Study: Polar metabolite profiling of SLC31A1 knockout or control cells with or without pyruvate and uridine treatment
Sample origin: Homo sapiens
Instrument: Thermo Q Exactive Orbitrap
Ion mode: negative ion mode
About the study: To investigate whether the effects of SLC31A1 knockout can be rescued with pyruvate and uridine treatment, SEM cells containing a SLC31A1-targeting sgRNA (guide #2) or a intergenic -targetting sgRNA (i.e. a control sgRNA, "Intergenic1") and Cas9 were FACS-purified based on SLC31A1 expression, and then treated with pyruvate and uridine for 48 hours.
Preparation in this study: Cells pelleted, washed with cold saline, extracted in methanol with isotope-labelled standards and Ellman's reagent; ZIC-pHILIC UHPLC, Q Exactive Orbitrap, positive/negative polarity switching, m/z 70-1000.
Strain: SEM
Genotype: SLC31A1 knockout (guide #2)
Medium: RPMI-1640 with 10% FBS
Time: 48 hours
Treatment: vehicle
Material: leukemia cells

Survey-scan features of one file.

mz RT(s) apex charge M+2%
174.964 541 6.8e6 - -
391.089 543 2.1e6 - -
195.051 543 2.0e6 - -
175.017 546 1.0e7 - -
111.009 546 4.4e6 - -
145.014 547 9.1e6 - -
175.085 547 5.1e6 - -
277.057 549 8.6e6 - -
247.046 549 2.0e6 1 1
367.052 552 1.1e7 1 4
385.063 552 4.2e6 - -
135.030 553 4.9e6 - -
277.944 553 4.2e6 1 10
323.062 553 2.7e6 - -
174.965 553 2.1e6 - -
375.038 557 2.3e6 1 -
94.981 558 4.7e6 - -
305.052 558 2.4e6 - -
321.047 558 1.8e6 1 -
111.009 560 3.3e6 - -
146.046 563 5.2e7 1 1
128.035 563 8.4e6 1 -
335.062 563 2.2e6 - -
435.079 566 8.4e6 1 4
135.030 566 4.2e6 - -
75.009 566 2.7e6 - -
174.041 568 2.9e6 - -
89.024 569 1.8e6 - -
94.981 571 4.9e6 - -
75.009 572 1.3e7 - -
96.970 572 4.4e6 - -
182.059 574 3.9e6 1 -
244.059 574 2.4e6 1 3
505.053 575 1.7e6 - -
503.055 577 1.9e7 1 7
304.061 577 8.8e6 1 -
94.981 577 4.8e6 - -
506.058 577 2.5e6 1 9
75.009 580 1.4e7 - -
123.999 580 1.8e6 - -
171.007 583 9.9e6 1 -
130.023 583 1.9e6 - -
87.009 584 1.6e7 1 -
363.034 584 2.3e6 1 5
89.024 586 2.4e6 - -
85.029 587 3.6e6 - -
191.020 589 6.4e7 - -
87.009 589 1.9e7 1 -
165.041 589 6.2e6 - -
391.033 589 3.9e6 1 -
426.056 589 2.1e6 - -
209.030 590 2.1e7 1 -
99.009 590 6.4e6 - -
101.024 590 4.8e6 - -
148.033 590 3.9e6 1 -
135.030 590 3.5e6 - -
130.023 590 2.7e6 1 -
426.023 591 1.9e7 1 3
401.058 591 1.1e7 1 -
419.068 591 8.6e6 - -
427.054 591 8.2e6 - -
383.047 591 6.0e6 - -
408.047 591 2.3e6 - -
117.019 592 5.2e6 1 -
85.029 592 3.8e6 1 -
83.014 592 2.5e6 1 -
147.030 593 6.5e7 - -
129.019 593 4.8e7 - -
87.009 593 1.9e7 - -
111.009 593 1.2e7 1 -
164.057 593 2.4e6 1 -
192.023 595 4.3e6 - -
409.044 596 9.9e6 - -
606.075 596 3.0e6 1 -
75.009 599 1.0e7 - -
425.039 599 4.7e6 - -
407.028 599 3.6e6 - -
341.073 600 3.0e6 - -
75.009 603 1.8e7 1 -
163.025 605 2.7e7 1 1
207.015 605 2.5e7 1 2
415.037 606 4.9e6 1 -
423.023 606 6.5e6 1 -
75.009 608 1.7e7 - -
105.019 611 9.7e6 - -
105.019 619 1.5e7 1 1
170.994 619 2.8e6 1 -
177.004 619 2.4e6 1 -
395.028 620 1.7e6 1 4
96.970 623 5.3e6 - -
133.014 625 2.8e7 - -
115.004 625 3.0e6 1 -
179.056 629 1.4e7 1 1
393.012 629 5.6e6 1 -
321.047 629 1.8e6 1 -
111.009 634 2.4e6 - -
415.037 637 2.3e6 1 4
135.030 638 2.4e8 1 1
423.023 638 7.5e7 1 4
207.015 638 5.1e7 1 2
422.027 638 1.9e7 - -
75.009 638 4.1e6 - -
217.035 638 1.7e6 1 -
379.033 640 5.6e6 - -
363.038 646 3.3e6 - -
565.049 646 1.8e6 1 6
138.020 646 3.9e6 - -
96.970 646 2.0e6 - -
402.996 650 5.7e6 1 3
138.020 651 3.3e6 - -
75.009 652 3.7e6 - -
106.996 652 1.9e6 - -
175.036 655 1.8e6 1 -
132.030 657 2.3e6 1 -
341.073 664 2.2e6 1 4
335.007 667 5.2e6 1 4
118.999 667 1.8e7 1 1
394.966 670 1.6e7 1 8
257.981 670 2.6e6 - -
306.986 670 2.4e6 1 11
402.012 672 1.7e6 1 -
335.043 673 1.2e7 1 2
94.981 673 4.4e6 - -
334.047 673 2.9e6 - -
267.036 678 5.0e6 1 2
88.988 678 3.7e6 - -
425.039 680 3.4e6 1 -
427.054 681 3.9e6 1 4
165.041 683 3.5e7 1 1
209.030 683 1.8e7 1 2
307.012 683 7.1e6 1 3
381.049 683 2.0e6 1 -
88.988 686 6.7e7 - -
220.940 687 4.1e6 - -
394.966 691 7.2e6 1 9
88.988 699 2.4e7 - -
96.960 701 1.7e6 - -
394.966 704 1.1e7 1 10
154.014 704 3.1e6 1 -
257.982 704 1.7e6 - -
213.982 706 3.3e6 1 5
442.018 709 3.2e6 1 -
152.989 712 5.4e6 1 17
197.987 713 2.5e8 1 5
153.997 713 1.3e8 1 4
123.999 713 1.7e7 1 4
106.996 713 1.0e7 1 7
191.020 713 9.5e6 1 2
122.991 713 2.2e6 - -
108.004 713 2.0e6 1 8
94.981 716 4.1e6 - -
363.038 724 3.6e6 1 2
380.053 724 3.2e6 - -
94.981 725 4.8e6 - -
381.049 729 1.3e7 - -
337.042 729 2.7e6 1 2
319.031 732 1.7e6 1 -
135.030 732 1.7e6 - -
198.004 742 2.1e6 1 -
116.983 750 5.2e6 1 1
337.042 750 5.0e6 1 3
94.981 759 4.1e6 - -
347.026 762 1.0e7 1 3
189.004 764 4.5e6 1 -
337.042 781 4.3e6 1 -
94.981 782 4.1e6 - -
145.014 782 1.8e6 1 -
127.004 784 4.8e6 - -
320.063 801 4.3e6 1 3
302.052 801 2.2e6 1 2
94.981 810 3.9e6 - -
347.026 820 4.5e6 1 3
94.981 829 3.5e6 - -
94.981 838 3.5e6 - -
173.105 844 2.1e6 1 -
94.981 852 3.5e6 - -
94.981 861 3.4e6 - -
410.961 881 1.2e7 - -
411.963 883 1.9e6 - -
94.981 886 3.6e6 - -
94.981 906 3.4e6 - -
94.981 926 3.1e6 - -
394.966 936 4.6e6 1 9
94.981 947 3.3e6 - -
94.981 975 3.1e6 - -
94.981 979 3.2e6 - -
94.981 998 3.2e6 - -
94.981 1007 3.1e6 - -
94.981 1055 3.6e6 - -
94.981 1060 4.1e6 - -
579.812 1067 1.8e6 - -
401.370 1067 1.9e6 - -
268.924 1069 2.5e7 1 -
100.986 1069 1.1e7 - -
824.730 1069 9.3e6 - -
930.694 1069 5.1e6 1 6
94.981 1069 4.3e6 - -
401.871 1069 3.3e6 - -
771.748 1069 3.1e6 1 -
314.900 1069 2.9e6 - -
